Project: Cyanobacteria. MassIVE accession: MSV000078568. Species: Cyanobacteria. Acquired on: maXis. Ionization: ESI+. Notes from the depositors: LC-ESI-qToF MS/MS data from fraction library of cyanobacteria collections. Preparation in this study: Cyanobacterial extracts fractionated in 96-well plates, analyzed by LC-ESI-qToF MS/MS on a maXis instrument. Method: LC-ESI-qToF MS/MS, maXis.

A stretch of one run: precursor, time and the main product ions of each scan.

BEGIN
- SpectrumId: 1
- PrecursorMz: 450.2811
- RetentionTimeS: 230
* 450.282:100
* 448.240:41
* 378.266:8
* 375.418:8
* 373.181:9
* 365.143:9
* 363.104:8
* 349.188:11
* 348.891:11
* 332.152:11
* 316.221:8
* 297.136:13
* 280.141:9
* 271.072:11
* 269.083:10
* 264.197:15
* 262.981:9
* 257.992:8
* 248.199:16
* 243.099:8
* 230.089:8
* 229.078:23
* 225.077:11
* 211.065:8
* 207.081:8
* 178.081:8
* 173.100:9
* 120.995:8
END

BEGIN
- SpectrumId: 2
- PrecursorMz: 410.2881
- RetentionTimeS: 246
* 408.191:13
* 390.074:8
* 389.155:7
* 374.113:8
* 370.158:7
* 359.178:9
* 357.140:8
* 338.143:9
* 336.038:8
* 323.107:8
* 315.196:8
* 309.176:8
* 296.161:9
* 281.092:8
* 280.221:10
* 279.143:9
* 230.129:8
* 228.215:8
* 227.221:30
* 226.216:100
* 217.130:8
* 177.163:8
* 173.016:7
* 167.075:7
* 155.035:7
* 142.120:12
* 133.060:9
* 125.092:8
END

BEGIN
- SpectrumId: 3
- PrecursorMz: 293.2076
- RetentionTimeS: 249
* 293.209:100
* 291.190:7
* 291.157:2
* 291.048:3
* 275.197:4
* 239.186:2
* 238.792:2
* 236.136:2
* 235.128:8
* 232.927:3
* 211.063:2
* 207.100:13
* 197.018:2
* 195.034:2
* 193.154:2
* 190.050:2
* 180.068:2
* 179.028:2
* 168.956:2
* 160.134:2
* 149.095:2
* 138.067:2
* 135.113:2
* 135.078:5
* 133.103:2
* 119.091:2
* 105.079:2
* 66.087:2
END

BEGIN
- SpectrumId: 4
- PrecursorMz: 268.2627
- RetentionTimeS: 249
* 268.263:39
* 255.104:21
* 249.184:22
* 245.051:20
* 244.049:21
* 235.213:21
* 219.215:25
* 213.089:29
* 206.119:20
* 198.184:21
* 193.116:21
* 191.025:20
* 179.139:24
* 170.169:20
* 166.862:19
* 164.160:24
* 163.150:21
* 163.109:23
* 159.193:24
* 158.188:100
* 156.177:22
* 156.109:20
* 152.116:21
* 142.119:21
* 121.120:21
* 111.117:23
* 110.106:21
* 105.069:21
END

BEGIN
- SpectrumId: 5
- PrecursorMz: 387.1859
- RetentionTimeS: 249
* 387.189:34
* 340.125:11
* 324.145:11
* 309.176:29
* 308.203:11
* 307.183:12
* 292.162:13
* 291.159:39
* 270.274:16
* 269.267:53
* 268.262:100
* 265.154:11
* 263.100:11
* 250.216:64
* 245.120:10
* 220.179:13
* 219.174:31
* 212.204:19
* 159.113:10
* 142.122:14
* 128.106:19
* 123.118:11
* 121.101:10
* 115.967:10
* 114.089:16
* 113.123:13
* 109.100:15
* 95.118:11
END

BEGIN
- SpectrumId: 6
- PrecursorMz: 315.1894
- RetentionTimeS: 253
* 315.190:100
* 311.145:6
* 299.713:7
* 299.202:12
* 297.199:8
* 294.140:15
* 291.160:7
* 290.699:6
* 290.329:8
* 277.993:7
* 262.168:8
* 257.161:9
* 253.111:11
* 252.086:7
* 235.122:6
* 230.141:6
* 227.098:7
* 217.078:7
* 214.116:7
* 213.124:8
* 203.141:14
* 149.078:7
* 149.056:8
* 142.081:6
* 135.113:8
* 133.064:6
* 129.892:8
* 121.096:7
END

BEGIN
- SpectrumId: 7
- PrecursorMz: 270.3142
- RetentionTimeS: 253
* 270.315:100
* 261.105:4
* 254.221:4
* 253.102:4
* 243.117:5
* 237.214:4
* 236.213:5
* 235.210:6
* 234.192:4
* 211.142:4
* 202.173:4
* 199.066:4
* 197.024:4
* 195.090:4
* 195.068:4
* 178.026:4
* 173.084:4
* 159.113:4
* 158.191:17
* 156.171:4
* 151.151:5
* 149.064:4
* 125.135:5
* 123.082:6
* 117.091:4
* 111.113:4
* 110.054:4
* 95.087:4
END

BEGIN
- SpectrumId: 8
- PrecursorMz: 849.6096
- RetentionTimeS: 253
* 581.395:12
* 580.395:39
* 579.393:100
* 561.377:6
* 345.200:10
* 328.191:9
* 327.185:47
* 311.176:5
* 310.176:20
* 309.174:70
* 292.164:16
* 291.164:48
END

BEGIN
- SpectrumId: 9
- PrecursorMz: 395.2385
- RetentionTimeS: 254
* 395.240:100
* 393.287:10
* 392.274:12
* 345.192:17
* 328.184:11
* 327.185:52
* 326.356:8
* 315.188:25
* 310.176:12
* 309.235:8
* 309.172:54
* 297.251:8
* 294.210:15
* 293.215:19
* 292.163:19
* 291.160:33
* 279.120:9
* 270.034:8
* 264.092:8
* 263.155:12
* 238.018:8
* 237.110:8
* 233.103:8
* 182.128:9
* 153.048:8
* 150.101:9
* 141.004:8
* 138.100:8
END

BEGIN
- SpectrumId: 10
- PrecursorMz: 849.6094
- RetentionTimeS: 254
* 809.013:4
* 583.382:4
* 581.398:9
* 580.395:28
* 579.393:100
* 437.196:5
* 432.259:4
* 345.193:8
* 328.187:10
* 327.182:40
* 310.179:15
* 309.172:46
* 295.156:3
* 292.166:8
* 291.163:42
END

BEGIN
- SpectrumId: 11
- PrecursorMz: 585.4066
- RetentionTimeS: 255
* 583.865:7
* 583.418:5
* 565.359:6
* 549.370:6
* 537.170:6
* 537.124:5
* 458.174:5
* 414.137:6
* 338.212:7
* 321.378:7
* 317.193:10
* 317.172:6
* 316.190:19
* 315.245:6
* 315.192:100
* 314.168:5
* 313.168:14
* 309.232:5
* 301.150:6
* 297.173:9
* 293.155:8
* 273.917:6
* 198.132:6
* 193.097:5
* 172.114:5
* 158.962:5
* 149.093:5
* 135.076:6
END

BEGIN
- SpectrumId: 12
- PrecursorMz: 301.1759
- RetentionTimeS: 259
* 301.175:100
* 292.171:9
* 291.160:8
* 285.224:8
* 283.101:8
* 268.059:10
* 259.129:8
* 257.973:10
* 257.103:10
* 240.107:8
* 239.099:12
* 236.057:8
* 235.214:11
* 227.134:8
* 222.090:9
* 221.088:8
* 216.066:9
* 203.102:9
* 195.076:9
* 183.145:9
* 171.141:9
* 165.098:8
* 163.977:9
* 143.101:8
* 142.863:9
* 129.073:10
* 116.968:8
* 101.007:9
END

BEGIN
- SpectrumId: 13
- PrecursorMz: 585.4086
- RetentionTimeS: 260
* 583.334:6
* 569.341:6
* 565.818:6
* 563.090:7
* 549.388:10
* 535.533:6
* 408.273:7
* 342.165:9
* 337.191:6
* 335.150:11
* 331.232:6
* 320.187:8
* 320.137:7
* 316.193:20
* 315.192:100
* 314.179:6
* 313.183:6
* 309.175:6
* 307.125:6
* 295.154:12
* 294.211:6
* 293.001:6
* 292.160:8
* 291.157:20
* 226.080:6
* 199.021:6
* 111.851:6
* 95.050:8
END

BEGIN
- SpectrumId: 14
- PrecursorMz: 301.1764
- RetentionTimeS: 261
* 301.177:100
* 292.156:5
* 291.164:7
* 290.207:5
* 287.089:5
* 279.092:9
* 269.139:6
* 259.118:5
* 257.720:6
* 257.196:5
* 250.257:5
* 240.987:5
* 239.093:8
* 235.207:6
* 235.119:5
* 221.084:5
* 212.085:5
* 183.139:5
* 167.080:6
* 165.118:5
* 153.127:4
* 151.036:6
* 149.105:5
* 145.098:5
* 143.089:6
* 123.117:5
* 110.980:5
* 90.042:4
END

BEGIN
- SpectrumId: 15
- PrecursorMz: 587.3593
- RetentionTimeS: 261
* 587.363:30
* 570.347:14
* 569.353:19
* 567.348:13
* 549.382:11
* 549.211:8
* 345.206:9
* 335.154:12
* 327.189:10
* 321.106:8
* 317.201:9
* 317.138:7
* 316.191:23
* 315.190:100
* 310.185:8
* 309.173:34
* 302.133:8
* 297.174:10
* 292.166:11
* 291.163:31
* 278.223:8
* 274.253:9
* 265.118:7
* 234.957:10
* 234.759:7
* 154.099:8
* 125.097:9
* 111.113:8
END

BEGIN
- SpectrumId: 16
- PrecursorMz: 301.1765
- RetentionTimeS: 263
* 301.179:100
* 299.254:5
* 299.168:9
* 297.109:5
* 291.161:5
* 290.203:5
* 285.217:5
* 280.094:5
* 261.085:8
* 259.131:5
* 257.238:5
* 252.216:5
* 243.158:5
* 240.990:5
* 229.122:5
* 211.165:5
* 205.134:7
* 193.022:5
* 186.040:6
* 183.109:6
* 155.086:5
* 151.153:5
* 147.111:5
* 145.117:5
* 137.098:6
* 133.106:5
* 127.009:5
* 60.956:5
END

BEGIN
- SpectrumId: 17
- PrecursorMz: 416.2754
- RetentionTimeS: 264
* 416.277:100
* 414.257:14
* 413.269:8
* 399.274:4
* 396.242:5
* 383.219:9
* 330.135:6
* 329.136:6
* 321.110:4
* 315.197:6
* 315.107:4
* 287.161:4
* 287.008:4
* 283.121:5
* 274.148:4
* 245.109:4
* 217.086:10
* 215.108:4
* 214.212:5
* 204.095:4
* 179.959:4
* 177.051:5
* 176.005:4
* 159.075:4
* 158.065:4
* 155.101:4
* 137.103:4
* 115.937:4
END

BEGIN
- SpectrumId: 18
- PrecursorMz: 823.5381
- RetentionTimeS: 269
* 569.028:7
* 554.860:7
* 544.673:9
* 520.229:8
* 472.937:8
* 442.266:8
* 433.279:9
* 432.261:33
* 431.257:28
* 430.255:55
* 417.283:12
* 416.375:7
* 416.275:100
* 415.503:9
* 413.252:12
* 363.237:8
* 341.794:10
* 331.192:8
* 318.174:7
* 313.234:12
* 248.197:13
* 234.120:8
* 202.113:8
* 188.112:7
* 178.134:9
* 174.107:7
* 163.096:7
* 134.060:7
END

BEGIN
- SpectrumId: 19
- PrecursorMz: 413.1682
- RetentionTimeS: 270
* 413.171:100
* 410.292:7
* 398.264:14
* 378.126:7
* 376.290:8
* 376.132:11
* 360.114:7
* 342.206:9
* 334.270:7
* 325.171:14
* 325.041:8
* 321.141:7
* 317.142:7
* 307.155:8
* 295.147:7
* 287.194:7
* 272.095:7
* 267.203:7
* 255.091:7
* 248.195:13
* 247.092:7
* 226.217:12
* 205.138:9
* 185.089:7
* 154.995:8
* 154.092:6
* 136.034:7
* 125.095:7
END

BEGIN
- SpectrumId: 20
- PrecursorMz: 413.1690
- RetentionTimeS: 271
* 413.171:100
* 411.210:3
* 410.102:3
* 398.278:3
* 397.153:3
* 376.284:3
* 376.122:7
* 374.124:5
* 344.855:3
* 343.181:4
* 335.010:3
* 333.209:3
* 325.167:3
* 317.108:3
* 295.151:3
* 261.105:3
* 257.103:4
* 253.149:3
* 247.086:2
* 239.094:4
* 210.200:3
* 201.907:3
* 199.111:2
* 194.102:3
* 157.101:3
* 137.030:3
* 136.037:4
* 129.027:3
END

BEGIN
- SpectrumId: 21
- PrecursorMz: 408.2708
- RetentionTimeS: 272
* 408.273:100
* 376.288:10
* 376.125:13
* 357.118:10
* 343.178:7
* 338.194:7
* 337.200:12
* 331.176:10
* 325.181:8
* 323.143:10
* 321.082:9
* 320.141:8
* 309.202:33
* 307.143:7
* 290.247:38
* 286.116:7
* 277.145:8
* 257.105:16
* 255.155:9
* 243.118:9
* 230.104:8
* 183.122:7
* 182.114:19
* 180.104:9
* 171.983:7
* 164.107:7
* 117.074:7
* 111.979:7
END

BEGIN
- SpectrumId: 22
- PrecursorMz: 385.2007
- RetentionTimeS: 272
* 385.204:17
* 368.190:7
* 367.192:8
* 326.194:5
* 310.207:23
* 309.203:100
* 283.098:13
* 274.191:6
* 269.266:7
* 268.263:6
* 250.212:5
* 242.095:4
* 236.139:4
* 235.125:8
* 219.179:7
* 195.126:4
* 194.127:7
* 193.052:4
* 171.050:5
* 169.070:4
* 159.057:5
* 157.997:4
* 151.146:4
* 151.075:6
* 132.066:4
* 126.060:5
* 125.066:5
* 100.079:5
END

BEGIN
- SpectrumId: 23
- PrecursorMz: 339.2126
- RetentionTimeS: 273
* 339.213:22
* 337.198:36
* 321.273:21
* 319.259:10
* 318.888:8
* 309.199:9
* 291.191:31
* 276.165:11
* 259.134:8
* 236.131:13
* 235.232:8
* 235.130:100
* 231.084:12
* 229.076:8
* 223.209:14
* 219.172:9
* 217.197:8
* 211.058:8
* 205.061:8
* 201.166:11
* 161.133:14
* 150.140:8
* 141.993:8
* 137.094:8
* 135.822:9
* 123.128:9
* 121.101:8
* 105.073:8
END

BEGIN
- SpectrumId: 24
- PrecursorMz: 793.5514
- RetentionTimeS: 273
* 793.552:26
* 679.327:6
* 652.757:6
* 517.287:6
* 443.284:6
* 416.277:12
* 415.159:7
* 413.170:18
* 410.282:8
* 410.236:6
* 409.277:24
* 408.341:9
* 408.270:100
* 408.191:16
* 406.263:7
* 401.728:6
* 401.226:10
* 394.232:6
* 368.196:7
* 364.197:10
* 325.228:6
* 325.172:11
* 308.179:8
* 292.248:6
* 291.249:16
* 290.246:34
* 242.125:6
* 233.130:8
END

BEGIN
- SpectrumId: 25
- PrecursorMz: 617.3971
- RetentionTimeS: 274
* 530.190:3
* 527.275:4
* 349.196:4
* 344.166:3
* 333.190:4
* 332.189:16
* 331.186:100
* 327.175:3
* 313.173:4
* 281.095:3
* 276.125:4
* 271.131:3
* 257.107:8
* 245.111:10
* 243.088:7
* 240.101:3
* 233.073:3
* 231.098:7
* 222.170:4
* 216.108:12
* 215.104:5
* 188.084:4
* 174.066:4
* 173.055:5
* 161.001:3
* 159.036:4
* 157.965:4
* 131.006:4
END

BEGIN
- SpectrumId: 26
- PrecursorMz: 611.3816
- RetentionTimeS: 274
* 507.300:10
* 439.233:11
* 344.181:8
* 343.177:52
* 341.165:8
* 339.218:7
* 331.181:7
* 327.172:8
* 326.172:16
* 325.168:100
* 308.162:14
* 307.157:71
* 276.120:9
* 275.116:49
* 271.123:7
* 258.111:11
* 257.105:82
* 253.110:8
* 247.089:7
* 245.106:10
* 243.092:7
* 241.103:7
* 240.099:11
* 239.096:84
* 227.095:13
* 221.081:12
* 213.080:6
* 209.082:9
END

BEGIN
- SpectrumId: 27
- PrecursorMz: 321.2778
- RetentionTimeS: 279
* 321.279:100
* 319.261:21
* 309.175:7
* 302.254:11
* 301.262:13
* 291.857:7
* 279.236:7
* 279.173:9
* 278.036:7
* 276.277:7
* 275.272:10
* 257.097:7
* 251.111:7
* 239.097:7
* 235.208:9
* 187.144:7
* 177.169:11
* 169.132:8
* 169.052:9
* 166.132:7
* 161.129:10
* 151.147:11
* 135.078:7
* 133.104:9
* 109.096:11
* 107.086:7
* 98.107:7
* 95.090:22
END

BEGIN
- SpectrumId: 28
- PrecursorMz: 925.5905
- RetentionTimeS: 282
* 924.011:5
* 923.009:10
* 922.012:46
* 789.991:4
* 641.379:9
* 640.381:32
* 639.381:100
* 612.383:3
* 611.381:11
* 565.956:4
* 565.303:5
* 354.166:11
* 353.168:34
* 343.180:4
* 332.190:10
* 331.185:27
* 326.177:3
* 325.168:13
* 314.177:9
* 313.173:46
* 307.156:6
* 275.113:5
* 273.102:7
* 258.115:7
* 257.111:34
* 245.112:6
* 213.046:3
* 187.073:4
END

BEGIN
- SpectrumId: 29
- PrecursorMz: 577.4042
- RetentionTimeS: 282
* 577.405:11
* 310.207:6
* 309.202:16
* 293.207:8
* 292.195:25
* 291.193:100
* 290.180:7
* 289.176:24
* 251.126:10
* 235.130:35
* 233.088:3
* 223.128:3
* 222.121:6
* 209.113:3
* 195.099:6
END

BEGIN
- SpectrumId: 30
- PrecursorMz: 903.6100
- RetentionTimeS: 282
* 619.407:5
* 618.402:15
* 617.399:51
* 613.387:3
* 332.189:14
* 331.185:100
* 326.170:4
* 325.168:4
* 314.178:4
* 313.174:22
* 308.161:3
* 258.113:5
* 257.111:26
* 245.112:10
* 239.095:3
END
